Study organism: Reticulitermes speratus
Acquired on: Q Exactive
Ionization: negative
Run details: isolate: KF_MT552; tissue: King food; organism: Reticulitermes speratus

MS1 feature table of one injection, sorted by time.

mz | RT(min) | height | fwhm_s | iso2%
242.1761 | 22.46 | 1.1e4 | 40 | -
319.9059 | 22.46 | 1.1e4 | 22 | -
354.2738 | 22.46 | 1.1e4 | 10 | -
342.8251 | 22.46 | 9.7e3 | 13 | -
281.9502 | 22.49 | 2.4e4 | 66 | -
266.9521 | 22.49 | 1.2e4 | 21 | -
482.8124 | 22.49 | 1.2e4 | 21 | -
254.9760 | 22.49 | 1.1e4 | 19 | -
377.9388 | 22.49 | 1.0e4 | 17 | -
259.0224 | 22.49 | 9.5e3 | 31 | -
226.9175 | 22.49 | 8.9e3 | 29 | -
307.8562 | 22.52 | 3.7e4 | 24 | -
225.8969 | 22.52 | 2.8e4 | 24 | -
271.0825 | 22.52 | 1.1e4 | 29 | -
275.1139 | 22.52 | 8.9e3 | 13 | -
356.8311 | 22.55 | 2.8e4 | 22 | -
533.2936 | 22.55 | 2.3e4 | 11 | -
294.9469 | 22.55 | 1.8e4 | 21 | -
369.8611 | 22.55 | 1.4e4 | 19 | -
388.8756 | 22.55 | 1.2e4 | 15 | -
387.8759 | 22.55 | 1.2e4 | 46 | -
265.8511 | 22.55 | 9.9e3 | 21 | -
277.8769 | 22.55 | 9.6e3 | 21 | -
279.8567 | 22.55 | 8.9e3 | 19 | -
309.8567 | 22.58 | 5.1e4 | 24 | -
496.1584 | 22.58 | 3.5e4 | 13 | -
278.9873 | 22.58 | 2.3e4 | 7 | -
359.9741 | 22.58 | 2.0e4 | 21 | -
367.9073 | 22.58 | 1.8e4 | 13 | -
480.9910 | 22.58 | 1.7e4 | 56 | -
342.0524 | 22.58 | 1.7e4 | 19 | -
276.9071 | 22.58 | 1.7e4 | 19 | -
256.8932 | 22.58 | 1.5e4 | 21 | -
434.8592 | 22.58 | 1.4e4 | 22 | -
249.9712 | 22.58 | 1.4e4 | 35 | -
382.0002 | 22.58 | 1.4e4 | 35 | -
387.1668 | 22.58 | 1.4e4 | 54 | -
347.1352 | 22.58 | 1.3e4 | 8 | -
343.8939 | 22.58 | 1.2e4 | 11 | -
465.2349 | 22.58 | 1.2e4 | 13 | -
